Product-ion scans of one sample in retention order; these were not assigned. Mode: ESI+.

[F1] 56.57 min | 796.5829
| m/z | rel. int. |
|---|---|
| 183.988 | 100 |
| 736.608 | 44 |
| 737.582 | 23 |
| 753.630 | 10 |
| 612.576 | 8 |
| 655.627 | 5 |
| 735.605 | 5 |
| 613.590 | 3 |

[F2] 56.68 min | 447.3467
| m/z | rel. int. |
|---|---|
| 289.097 | 100 |
| 141.043 | 73 |
| 307.147 | 35 |
| 85.056 | 21 |
| 99.042 | 16 |
| 149.000 | 8 |
| 429.428 | 4 |
| 431.184 | 3 |

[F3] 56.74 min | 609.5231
| m/z | rel. int. |
|---|---|
| 279.276 | 100 |
| 591.591 | 76 |
| 305.281 | 53 |
| 355.129 | 28 |
| 517.559 | 18 |
| 269.269 | 16 |
| 535.649 | 14 |
| 285.182 | 12 |
| 592.552 | 11 |
| 203.231 | 10 |
| 311.365 | 8 |
| 573.723 | 8 |
| 267.294 | 8 |
| 271.249 | 7 |
| 551.656 | 7 |
| 201.030 | 6 |
| 281.283 | 6 |
| 227.249 | 6 |
| 309.352 | 6 |
| 283.297 | 6 |
| 187.134 | 5 |
| 277.303 | 5 |
| 243.185 | 5 |
| 185.104 | 5 |
| 157.107 | 5 |
| 161.130 | 4 |
| 341.337 | 4 |
| 171.056 | 4 |

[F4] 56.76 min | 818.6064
| m/z | rel. int. |
|---|---|
| 184.013 | 100 |
| 677.651 | 38 |
| 759.583 | 21 |
| 633.705 | 7 |
| 635.639 | 4 |

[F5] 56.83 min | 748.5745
| m/z | rel. int. |
|---|---|
| 184.073 | 100 |
| 185.077 | 24 |
| 705.480 | 12 |
| 186.078 | 9 |
| 607.505 | 6 |
| 164.008 | 3 |
| 585.523 | 3 |

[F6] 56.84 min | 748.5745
| m/z | rel. int. |
|---|---|
| 184.024 | 100 |
| 185.012 | 23 |
| 364.308 | 18 |
| 705.687 | 17 |
| 186.014 | 7 |
| 624.620 | 7 |
| 385.335 | 7 |
| 730.659 | 4 |
| 704.726 | 4 |
| 607.745 | 4 |
| 623.673 | 2 |

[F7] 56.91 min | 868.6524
| m/z | rel. int. |
|---|---|
| 683.749 | 100 |
| 810.784 | 60 |
| 808.667 | 25 |
| 809.775 | 14 |
| 850.926 | 8 |
| 184.099 | 7 |
| 612.503 | 5 |
| 600.397 | 5 |
| 727.807 | 5 |
| 682.832 | 4 |
| 685.737 | 4 |
| 478.492 | 4 |
| 661.800 | 3 |
| 311.387 | 2 |
| 851.813 | 2 |
| 306.090 | 2 |
| 464.329 | 2 |
| 208.158 | 2 |
| 590.864 | 2 |

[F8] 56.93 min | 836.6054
| m/z | rel. int. |
|---|---|
| 183.977 | 100 |
| 651.623 | 24 |
| 184.960 | 22 |
| 777.756 | 13 |
| 186.034 | 10 |
| 776.697 | 5 |
| 653.693 | 4 |
| 754.623 | 4 |
| 749.740 | 3 |
| 629.694 | 2 |

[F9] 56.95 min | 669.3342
| m/z | rel. int. |
|---|---|
| 295.292 | 100 |
| 652.418 | 80 |
| 651.794 | 32 |
| 340.010 | 29 |
| 277.289 | 12 |
| 650.470 | 2 |

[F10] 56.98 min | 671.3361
| m/z | rel. int. |
|---|---|
| 654.363 | 100 |
| 295.318 | 51 |
| 297.311 | 24 |
| 296.331 | 21 |
| 342.062 | 14 |
| 653.244 | 13 |
| 340.096 | 9 |
| 277.318 | 6 |
| 341.074 | 6 |
| 651.490 | 2 |

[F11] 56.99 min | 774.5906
| m/z | rel. int. |
|---|---|
| 183.999 | 100 |
| 184.985 | 21 |
| 730.613 | 11 |
| 731.578 | 9 |
| 650.604 | 4 |
| 185.957 | 4 |
| 649.617 | 3 |
| 390.301 | 2 |
| 633.709 | 2 |

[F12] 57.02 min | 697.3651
| m/z | rel. int. |
|---|---|
| 599.594 | 100 |
| 577.720 | 16 |
| 573.701 | 14 |
| 572.728 | 9 |
| 680.581 | 7 |
| 679.543 | 4 |
| 678.715 | 4 |
| 600.403 | 3 |
| 323.380 | 3 |
| 653.648 | 3 |
| 639.558 | 3 |
| 662.676 | 2 |
| 580.782 | 2 |
| 185.994 | 2 |
| 448.089 | 2 |

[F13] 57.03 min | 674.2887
| m/z | rel. int. |
|---|---|
| 364.318 | 100 |
| 656.588 | 32 |
| 311.350 | 17 |
| 657.652 | 17 |
| 392.412 | 5 |
| 296.357 | 4 |
| 390.445 | 3 |
| 362.374 | 3 |
| 295.283 | 3 |
| 348.343 | 2 |
| 344.056 | 2 |
| 297.350 | 2 |

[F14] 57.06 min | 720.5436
| m/z | rel. int. |
|---|---|
| 184.012 | 100 |
| 184.991 | 16 |
| 578.627 | 14 |
| 579.624 | 12 |
| 185.996 | 3 |
| 577.644 | 2 |

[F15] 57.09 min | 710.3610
| m/z | rel. int. |
|---|---|
| 586.567 | 100 |
| 585.538 | 64 |
| 692.704 | 19 |
| 350.297 | 17 |
| 691.828 | 15 |
| 665.491 | 14 |
| 264.291 | 12 |
| 693.618 | 9 |
| 564.633 | 9 |
| 184.001 | 8 |
| 653.576 | 8 |
| 184.941 | 8 |
| 548.617 | 7 |
| 652.627 | 7 |
| 587.640 | 6 |
| 651.767 | 6 |
| 294.369 | 6 |
| 576.109 | 6 |
| 563.559 | 6 |
| 612.156 | 5 |
| 650.645 | 5 |
| 646.619 | 5 |
| 598.414 | 5 |
| 530.685 | 4 |
| 682.794 | 4 |
| 649.717 | 4 |
| 654.717 | 4 |
| 667.485 | 4 |

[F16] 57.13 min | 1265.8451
| m/z | rel. int. |
|---|---|
| 958.941 | 100 |
| 633.855 | 25 |
| 956.850 | 23 |
| 1209.335 | 23 |
| 1177.855 | 16 |
| 618.913 | 15 |
| 812.804 | 15 |
| 974.959 | 15 |
| 512.502 | 14 |
| 832.957 | 11 |
| 959.868 | 10 |
| 1139.664 | 10 |
| 632.945 | 10 |
| 264.221 | 9 |
| 1248.111 | 8 |
| 614.928 | 8 |
| 796.771 | 7 |
| 1008.401 | 7 |
| 834.719 | 6 |
| 671.604 | 5 |
| 1163.529 | 4 |
| 1171.236 | 4 |
| 736.093 | 4 |
| 1161.636 | 3 |

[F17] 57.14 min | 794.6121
| m/z | rel. int. |
|---|---|
| 653.706 | 100 |
| 184.070 | 52 |
| 735.623 | 18 |
| 652.776 | 10 |
| 614.802 | 6 |
| 264.312 | 4 |
| 611.669 | 3 |
| 185.040 | 3 |
| 651.777 | 2 |

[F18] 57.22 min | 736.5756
| m/z | rel. int. |
|---|---|
| 184.073 | 100 |
| 185.077 | 25 |
| 186.078 | 10 |
| 125.000 | 3 |

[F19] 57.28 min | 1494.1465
| m/z | rel. int. |
|---|---|
| 760.722 | 100 |
| 734.675 | 93 |
| 761.677 | 85 |
| 735.649 | 83 |
| 748.710 | 14 |
| 774.678 | 13 |
| 775.692 | 13 |
| 749.714 | 11 |
| 1436.161 | 9 |
| 944.759 | 6 |
| 943.727 | 5 |
| 918.709 | 5 |
| 917.698 | 5 |

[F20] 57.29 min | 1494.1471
| m/z | rel. int. |
|---|---|
| 760.739 | 100 |
| 734.729 | 93 |
| 774.733 | 14 |
| 761.685 | 13 |
| 748.768 | 13 |
| 735.701 | 12 |
| 1435.221 | 6 |
| 943.761 | 6 |
| 917.745 | 5 |
| 775.747 | 2 |

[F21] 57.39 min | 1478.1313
| m/z | rel. int. |
|---|---|
| 718.677 | 100 |
| 760.679 | 70 |
| 774.786 | 14 |
| 732.718 | 11 |
| 744.688 | 10 |
| 943.690 | 10 |
| 1419.277 | 5 |
| 734.698 | 5 |
| 901.832 | 3 |

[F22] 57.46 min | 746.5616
| m/z | rel. int. |
|---|---|
| 184.023 | 100 |
| 605.689 | 85 |
| 604.713 | 28 |
| 603.679 | 9 |
| 184.972 | 7 |

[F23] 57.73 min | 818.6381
| m/z | rel. int. |
|---|---|
| 760.731 | 100 |
| 184.004 | 84 |
| 677.751 | 45 |
| 759.698 | 44 |
| 633.670 | 24 |
| 758.734 | 4 |
| 552.459 | 4 |
| 632.742 | 3 |
| 775.758 | 3 |
| 635.665 | 3 |
| 761.458 | 3 |
| 619.836 | 3 |

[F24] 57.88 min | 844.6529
| m/z | rel. int. |
|---|---|
| 786.730 | 100 |
| 703.670 | 67 |
| 659.783 | 49 |
| 785.748 | 45 |
| 184.025 | 24 |
| 784.936 | 19 |
| 826.928 | 8 |
| 658.709 | 6 |
| 657.787 | 3 |
| 577.552 | 3 |
| 661.660 | 3 |
| 704.330 | 3 |
| 588.617 | 2 |
| 690.876 | 2 |

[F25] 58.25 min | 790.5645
| m/z | rel. int. |
|---|---|
| 184.074 | 100 |
| 185.077 | 38 |
| 186.078 | 30 |
| 649.517 | 12 |
| 164.009 | 6 |
| 187.082 | 6 |
| 120.966 | 5 |
| 125.000 | 5 |
| 627.537 | 3 |
| 341.307 | 2 |

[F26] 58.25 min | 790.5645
| m/z | rel. int. |
|---|---|
| 183.975 | 100 |
| 649.597 | 50 |
| 605.628 | 47 |
| 747.573 | 46 |
| 185.009 | 33 |
| 185.993 | 29 |
| 731.541 | 22 |
| 187.092 | 5 |
| 667.597 | 3 |
| 404.374 | 2 |

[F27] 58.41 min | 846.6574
| m/z | rel. int. |
|---|---|
| 705.781 | 100 |
| 661.736 | 47 |
| 787.771 | 29 |
| 788.827 | 15 |
| 184.067 | 8 |
| 663.610 | 6 |
| 782.720 | 5 |
| 808.724 | 4 |
| 809.801 | 4 |
| 786.996 | 3 |
| 828.881 | 3 |

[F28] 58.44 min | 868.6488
| m/z | rel. int. |
|---|---|
| 683.685 | 100 |
| 810.749 | 56 |
| 809.579 | 14 |
| 685.562 | 13 |
| 808.841 | 13 |
| 504.448 | 8 |
| 586.509 | 7 |
| 727.597 | 6 |
| 850.607 | 5 |
| 783.723 | 4 |
| 822.688 | 3 |
| 184.002 | 3 |
| 682.641 | 3 |
| 825.664 | 3 |

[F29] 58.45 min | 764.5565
| m/z | rel. int. |
|---|---|
| 378.316 | 100 |
| 387.324 | 39 |
| 184.034 | 30 |
| 746.720 | 17 |
| 185.002 | 16 |
| 186.022 | 15 |
| 404.349 | 14 |
| 392.315 | 7 |
| 361.315 | 4 |
| 579.787 | 4 |
| 623.666 | 4 |
| 406.378 | 3 |
| 187.038 | 3 |
| 373.318 | 2 |

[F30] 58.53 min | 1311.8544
| m/z | rel. int. |
|---|---|
| 760.806 | 100 |
| 1293.888 | 47 |
| 604.731 | 34 |
| 971.791 | 31 |
| 1091.093 | 29 |
| 786.547 | 26 |
| 808.771 | 22 |
| 1150.085 | 22 |
| 622.795 | 21 |
| 788.849 | 20 |
| 1277.221 | 19 |
| 552.616 | 18 |
| 783.704 | 13 |
| 929.068 | 13 |
| 999.613 | 11 |
| 954.023 | 11 |
| 877.194 | 11 |
| 1108.654 | 9 |
| 820.702 | 7 |
| 761.788 | 7 |
| 1276.606 | 7 |
| 1007.911 | 6 |
| 1213.270 | 6 |
| 774.796 | 5 |
| 1223.912 | 5 |
| 768.907 | 4 |
| 872.709 | 4 |

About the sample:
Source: Homo sapiens
Mass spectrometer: LTQ Orbitrap Velos
Preparation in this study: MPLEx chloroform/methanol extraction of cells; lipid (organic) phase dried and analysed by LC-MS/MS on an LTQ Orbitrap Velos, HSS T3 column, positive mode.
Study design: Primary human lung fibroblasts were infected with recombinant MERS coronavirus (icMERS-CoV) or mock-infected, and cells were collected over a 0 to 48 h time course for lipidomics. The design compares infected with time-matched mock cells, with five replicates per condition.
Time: 36 h
Material: primary lung fibroblasts
Method: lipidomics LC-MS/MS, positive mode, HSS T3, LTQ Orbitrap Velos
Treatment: mock infection (no virus)
Dataset: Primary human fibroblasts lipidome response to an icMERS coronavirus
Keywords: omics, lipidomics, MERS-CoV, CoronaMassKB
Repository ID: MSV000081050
